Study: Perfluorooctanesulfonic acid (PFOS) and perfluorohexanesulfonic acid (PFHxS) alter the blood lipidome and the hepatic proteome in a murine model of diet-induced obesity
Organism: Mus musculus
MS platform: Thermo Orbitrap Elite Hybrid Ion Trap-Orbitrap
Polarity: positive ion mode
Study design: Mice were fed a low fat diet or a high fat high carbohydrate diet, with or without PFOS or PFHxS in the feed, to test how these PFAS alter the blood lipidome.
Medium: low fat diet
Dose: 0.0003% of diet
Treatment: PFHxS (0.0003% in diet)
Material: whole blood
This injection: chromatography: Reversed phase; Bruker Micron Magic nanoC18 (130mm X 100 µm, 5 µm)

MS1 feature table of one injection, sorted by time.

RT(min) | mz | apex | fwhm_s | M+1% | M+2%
32.84 | 483.076 | 6.8e2 | 11 | - | -
32.84 | 649.242 | 6.2e2 | 24 | - | -
32.86 | 684.203 | 7.2e3 | 294 | 53 | 38
32.86 | 430.888 | 4.8e3 | 11 | - | -
32.86 | 374.244 | 4.1e3 | 11 | - | -
32.86 | 428.891 | 2.4e3 | 11 | - | -
32.86 | 434.882 | 1.8e3 | 27 | - | -
32.86 | 441.209 | 1.7e3 | 17 | - | -
32.86 | 626.330 | 1.5e3 | 11 | - | -
32.86 | 396.226 | 1.2e3 | 11 | - | -
32.86 | 724.953 | 1.1e3 | 117 | - | -
32.86 | 483.353 | 1.0e3 | 20 | - | -
32.86 | 517.227 | 8.2e2 | 84 | - | -
32.86 | 711.955 | 8.2e2 | 17 | - | -
32.86 | 741.478 | 7.4e2 | 44 | - | -
32.86 | 519.328 | 6.5e2 | 8 | - | -
32.86 | 540.213 | 6.1e2 | 18 | - | -
32.92 | 505.334 | 3.6e3 | 20 | 29 | -
32.92 | 542.324 | 2.3e3 | 14 | - | -
32.92 | 471.131 | 1.9e3 | 58 | - | -
32.92 | 666.926 | 1.5e3 | 74 | 75 | -
32.92 | 644.912 | 1.3e3 | 115 | - | -
32.92 | 406.138 | 1.2e3 | 95 | - | -
32.92 | 500.379 | 1.1e3 | 20 | - | -
32.92 | 710.485 | 9.0e2 | 8 | - | -
32.92 | 647.391 | 8.2e2 | 37 | - | -
32.92 | 744.458 | 6.7e2 | 34 | - | -
32.98 | 505.104 | 1.2e4 | 309 | 26 | -
32.98 | 541.120 | 1.0e4 | 241 | 40 | 24
32.98 | 353.230 | 3.6e3 | 30 | 17 | -
32.98 | 393.086 | 2.6e3 | 44 | - | -
32.98 | 733.468 | 1.0e3 | 32 | - | -
32.98 | 382.044 | 9.8e2 | 82 | - | -
32.98 | 713.430 | 8.2e2 | 67 | - | -
32.98 | 675.439 | 8.1e2 | 52 | 87 | -
32.98 | 443.225 | 6.2e2 | 14 | - | -
33.05 | 440.087 | 5.4e3 | 14 | 25 | -
33.05 | 664.197 | 2.7e3 | 14 | - | -
33.05 | 357.049 | 2.5e3 | 81 | - | -
33.05 | 462.069 | 1.7e3 | 17 | - | -
33.05 | 369.123 | 9.4e2 | 51 | - | -
33.05 | 455.225 | 8.3e2 | 37 | - | -
33.09 | 468.101 | 1.5e4 | 81 | - | -
33.09 | 431.092 | 2.6e3 | 29 | - | -
33.09 | 470.098 | 2.4e3 | 75 | - | -
33.09 | 680.927 | 1.2e3 | 163 | - | -
33.09 | 394.270 | 9.6e2 | 28 | - | -
33.09 | 427.230 | 9.3e2 | 89 | - | -
33.09 | 549.037 | 8.8e2 | 88 | - | -
33.13 | 469.328 | 2.3e3 | 74 | 33 | -
33.13 | 633.890 | 8.6e2 | 47 | - | -
33.13 | 417.246 | 7.3e2 | 18 | - | -
33.16 | 441.070 | 2.8e3 | 131 | 26 | -
33.16 | 373.220 | 2.2e3 | 98 | - | -
33.16 | 688.939 | 1.8e3 | 77 | - | -
33.16 | 452.870 | 1.5e3 | 28 | - | -
33.16 | 636.399 | 1.3e3 | 143 | - | -
33.16 | 454.867 | 1.2e3 | 30 | - | -
33.16 | 455.313 | 1.2e3 | 104 | - | -
33.16 | 381.021 | 1.1e3 | 70 | - | -
33.16 | 669.404 | 1.1e3 | 32 | - | -
33.16 | 385.183 | 1.0e3 | 133 | - | -
33.16 | 450.873 | 9.8e2 | 11 | - | -
33.16 | 407.168 | 7.5e2 | 23 | - | -
33.16 | 437.250 | 7.2e2 | 17 | - | -
33.16 | 417.282 | 6.8e2 | 21 | - | -
33.16 | 433.089 | 6.0e2 | 50 | - | -
33.22 | 441.297 | 6.6e3 | 87 | 28 | -
33.22 | 680.425 | 1.6e3 | 116 | - | -
33.22 | 417.040 | 1.6e3 | 18 | - | -
33.22 | 383.167 | 9.6e2 | 81 | - | -
33.22 | 722.445 | 8.1e2 | 53 | - | -
33.22 | 394.083 | 6.2e2 | 18 | - | -
33.28 | 469.098 | 1.0e4 | 103 | - | -
33.28 | 702.438 | 1.6e3 | 134 | 85 | -
33.28 | 691.918 | 1.0e3 | 33 | - | -
33.34 | 350.987 | 1.9e3 | 70 | - | -
33.34 | 787.603 | 1.8e3 | 19 | - | -
33.34 | 421.219 | 1.6e3 | 108 | - | -
33.34 | 634.149 | 9.1e2 | 15 | - | -
33.34 | 508.366 | 7.7e2 | 18 | - | -
33.34 | 680.393 | 7.5e2 | 15 | - | -
33.34 | 369.012 | 6.8e2 | 15 | - | -
33.39 | 592.324 | 1.7e3 | 60 | 45 | -
33.39 | 414.236 | 1.4e3 | 11 | - | -
33.39 | 645.415 | 8.6e2 | 54 | - | -
33.39 | 403.033 | 7.7e2 | 15 | - | -
33.39 | 647.389 | 6.3e2 | 13 | - | -
33.39 | 393.243 | 6.2e2 | 13 | - | -
33.41 | 414.079 | 1.7e3 | 13 | - | -
33.41 | 538.350 | 6.4e2 | 27 | - | -
33.41 | 397.220 | 6.3e2 | 24 | - | -
33.44 | 357.203 | 2.3e3 | 74 | - | -
33.44 | 385.234 | 1.9e3 | 63 | - | -
33.44 | 385.091 | 1.7e3 | 16 | - | -
33.44 | 379.172 | 1.7e3 | 102 | - | -
33.44 | 385.005 | 1.4e3 | 92 | - | -
33.44 | 373.199 | 1.1e3 | 84 | - | -
33.44 | 401.214 | 9.9e2 | 27 | - | -
33.44 | 553.332 | 7.9e2 | 71 | - | -
